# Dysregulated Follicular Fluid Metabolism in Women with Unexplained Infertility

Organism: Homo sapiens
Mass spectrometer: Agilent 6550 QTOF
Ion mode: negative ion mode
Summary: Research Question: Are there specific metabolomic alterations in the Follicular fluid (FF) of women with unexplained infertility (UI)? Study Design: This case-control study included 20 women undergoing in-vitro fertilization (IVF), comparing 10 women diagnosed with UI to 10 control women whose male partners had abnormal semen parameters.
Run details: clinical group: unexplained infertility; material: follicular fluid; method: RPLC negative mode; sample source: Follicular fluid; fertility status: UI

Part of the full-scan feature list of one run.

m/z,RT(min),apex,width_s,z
218.9886,4.96,7.5e2,6,-
320.9923,4.96,7.2e2,9,-
252.9406,4.96,6.3e2,57,-
234.9990,4.96,5.6e2,17,-
250.9939,4.96,5.2e2,22,-
336.9903,4.98,1.2e3,38,-
236.1030,4.98,1.0e3,36,-
300.9973,4.98,9.2e2,9,-
225.8442,4.98,8.6e2,54,-
214.9919,4.98,8.4e2,15,-
262.9946,4.98,6.9e2,19,-
495.0091,4.98,6.6e2,14,-
244.9878,4.98,6.5e2,9,-
226.9927,4.98,6.1e2,13,-
171.0189,4.98,5.5e2,32,-
401.1989,4.98,5.2e2,8,-
497.0093,4.98,4.5e2,9,-
265.8486,4.98,3.9e2,20,-
209.0021,4.98,3.4e2,6,-
306.9931,5.01,9.1e2,8,-
334.9903,5.01,8.6e2,6,-
214.9946,5.01,8.3e2,13,-
202.9898,5.01,6.6e2,16,-
208.9003,5.01,4.7e2,26,-
310.9151,5.01,4.5e2,8,-
212.8944,5.01,4.3e2,7,-
144.9907,5.01,4.2e2,19,-
304.9847,5.03,1.4e3,33,-
312.8817,5.03,9.8e2,53,-
403.0002,5.03,8.6e2,9,-
310.9902,5.03,8.2e2,27,-
224.9975,5.03,7.6e2,15,-
198.9998,5.03,6.7e2,13,-
258.8182,5.03,5.3e2,38,-
481.0139,5.03,5.1e2,10,-
207.1379,5.03,4.9e2,22,-
230.8607,5.03,4.5e2,11,-
164.9926,5.03,4.4e2,6,-
261.8113,5.03,4.1e2,13,-
155.9096,5.05,1.2e3,124,-
332.9914,5.05,8.2e2,33,-
348.8857,5.05,7.1e2,36,-
426.9979,5.05,6.6e2,14,-
447.0096,5.05,5.6e2,21,-
152.9950,5.05,5.5e2,50,-
473.0076,5.05,5.4e2,10,-
485.0122,5.05,4.9e2,12,-
209.8309,5.05,4.8e2,6,-
511.0022,5.05,4.6e2,11,-
266.7967,5.05,3.6e2,9,-
223.8432,5.06,2.3e3,109,-
282.9794,5.06,9.1e2,8,-
294.9823,5.06,7.8e2,7,-
471.0054,5.06,7.0e2,15,-
428.9937,5.06,6.9e2,5,-
283.0002,5.06,6.5e2,10,-
233.0016,5.06,5.3e2,20,-
254.7703,5.06,4.5e2,10,-
221.1514,5.06,4.0e2,20,-
249.1109,5.06,4.0e2,25,-
551.0063,5.06,2.6e2,15,-
423.0026,5.08,1.0e3,23,-
220.1448,5.08,8.9e2,34,-
236.9884,5.08,8.2e2,15,-
274.9909,5.08,7.1e2,47,-
143.8837,5.08,6.5e2,7,-
164.9272,5.08,5.5e2,12,-
176.9191,5.08,4.0e2,15,-
238.9947,5.08,3.9e2,7,-
209.1523,5.10,1.5e3,26,-
408.9914,5.10,9.4e2,16,-
348.9886,5.10,9.0e2,11,-
364.9961,5.10,8.6e2,12,-
122.8931,5.10,7.3e2,51,-
389.0037,5.10,7.2e2,7,-
458.9869,5.10,6.9e2,12,-
175.8378,5.10,6.8e2,13,-
172.9560,5.10,6.7e2,56,-
403.1514,5.10,5.5e2,26,-
513.0019,5.10,5.4e2,21,-
487.0103,5.10,5.2e2,22,-
309.1684,5.11,2.8e3,56,1
228.8638,5.11,9.8e2,39,-
441.0030,5.11,8.8e2,19,-
141.8680,5.11,8.4e2,29,-
441.1107,5.11,6.1e2,34,-
372.9314,5.11,6.1e2,19,-
329.1728,5.11,4.8e2,18,-
435.9984,5.11,3.1e2,5,-
476.0005,5.11,3.1e2,12,-
244.9836,5.13,7.1e2,17,-
299.0125,5.13,7.0e2,10,-
314.8792,5.13,6.5e2,26,-
196.9841,5.13,6.4e2,42,-
253.1439,5.13,5.4e2,16,-
215.0298,5.13,4.1e2,11,-
313.1178,5.13,4.0e2,20,-
534.9942,5.13,2.7e2,10,-
313.8800,5.13,2.6e2,9,-
187.8703,5.17,1.6e3,116,-
396.9952,5.17,9.4e2,26,-
442.9999,5.17,8.7e2,18,-
210.8981,5.17,8.5e2,48,-
191.8152,5.17,4.5e2,15,-
200.9531,5.17,4.5e2,21,-
221.1172,5.17,4.3e2,24,-
282.9831,5.21,1.1e3,7,-
374.9909,5.21,1.0e3,20,-
368.9895,5.21,9.4e2,27,-
154.9459,5.21,8.9e2,28,-
361.0020,5.21,7.9e2,14,-
160.9149,5.21,7.6e2,55,-
430.9993,5.21,7.0e2,12,-
164.9969,5.21,6.6e2,14,-
192.9311,5.21,6.4e2,37,-
264.7806,5.21,5.5e2,11,-
515.0066,5.21,4.9e2,14,-
443.1057,5.21,3.4e2,14,-
286.9906,5.22,1.5e3,57,-
318.9913,5.22,1.1e3,13,-
376.9931,5.22,1.1e3,16,-
192.8878,5.22,1.0e3,44,-
440.9974,5.22,1.0e3,14,-
364.9891,5.22,1.0e3,12,-
411.0011,5.22,7.5e2,13,-
409.0818,5.22,6.8e2,21,-
503.0022,5.22,6.0e2,13,-
198.9975,5.22,5.5e2,12,-
557.0021,5.22,3.8e2,12,-
150.8605,5.26,1.1e3,89,-
268.9897,5.26,1.0e3,19,-
437.0088,5.26,9.7e2,23,-
222.8445,5.26,7.5e2,37,-
132.9902,5.26,6.3e2,46,-
492.9989,5.26,5.5e2,13,-
413.0848,5.26,5.2e2,11,-
547.0165,5.26,4.3e2,14,-
517.0019,5.26,4.2e2,25,-
230.8597,5.26,4.0e2,10,-
256.7679,5.26,3.9e2,12,-
161.0018,5.26,2.5e2,11,-
326.9883,5.28,1.1e3,38,-
412.9982,5.28,8.9e2,11,-
427.0001,5.28,7.7e2,20,-
488.9968,5.28,6.4e2,9,-
137.8907,5.28,4.6e2,32,-
302.9292,5.28,4.4e2,18,-
543.0134,5.28,4.3e2,5,-
537.0118,5.28,4.2e2,16,-
126.9018,5.28,3.7e2,10,-
300.9956,5.29,9.9e2,13,-
194.0813,5.29,9.8e2,84,-
218.9878,5.29,8.8e2,15,-
162.9998,5.29,8.7e2,60,-
477.0037,5.29,8.3e2,22,-
200.9958,5.29,6.7e2,116,-
411.0787,5.29,6.3e2,8,-
191.0145,5.29,3.8e2,14,-
434.0063,5.31,1.4e3,47,-
356.9953,5.31,1.3e3,34,-
373.0007,5.31,1.2e3,41,-
362.9944,5.31,1.1e3,16,-
246.9935,5.31,7.2e2,25,-
238.9962,5.31,5.2e2,10,-
539.2475,5.31,4.9e2,22,-
571.0188,5.31,3.8e2,7,-
209.8323,5.31,3.8e2,13,-
334.9919,5.33,1.1e3,12,-
370.9976,5.33,1.0e3,13,-
169.0105,5.33,7.5e2,75,-
270.9810,5.33,7.4e2,18,-
487.0031,5.33,7.2e2,10,-
182.9853,5.33,7.1e2,27,-
242.1747,5.33,5.8e2,27,-
511.0055,5.33,5.4e2,14,-
541.0201,5.33,4.9e2,9,-
173.0024,5.33,4.4e2,10,-
176.8844,5.33,3.5e2,17,-
435.0045,5.34,1.3e3,26,1
322.9955,5.34,1.2e3,17,-
370.9917,5.34,1.1e3,9,-
314.9888,5.34,1.1e3,52,-
366.9983,5.34,1.1e3,27,-
463.0098,5.34,8.2e2,20,-
182.9882,5.34,6.5e2,8,-
181.8361,5.34,5.1e2,14,-
236.8961,5.34,4.7e2,29,-
183.0041,5.34,4.0e2,10,-
137.0231,5.34,3.6e2,9,-
372.9914,5.40,1.0e3,6,-
483.0122,5.40,9.9e2,26,-
212.8939,5.40,5.4e2,14,-
164.9240,5.40,4.7e2,22,-
268.7979,5.40,4.2e2,36,-
121.0284,5.40,4.2e2,25,-
125.8721,5.40,4.1e2,19,-
563.0227,5.40,3.7e2,10,-
581.0008,5.40,3.2e2,9,-
342.9913,5.41,1.2e3,24,-
354.9949,5.41,1.1e3,35,-
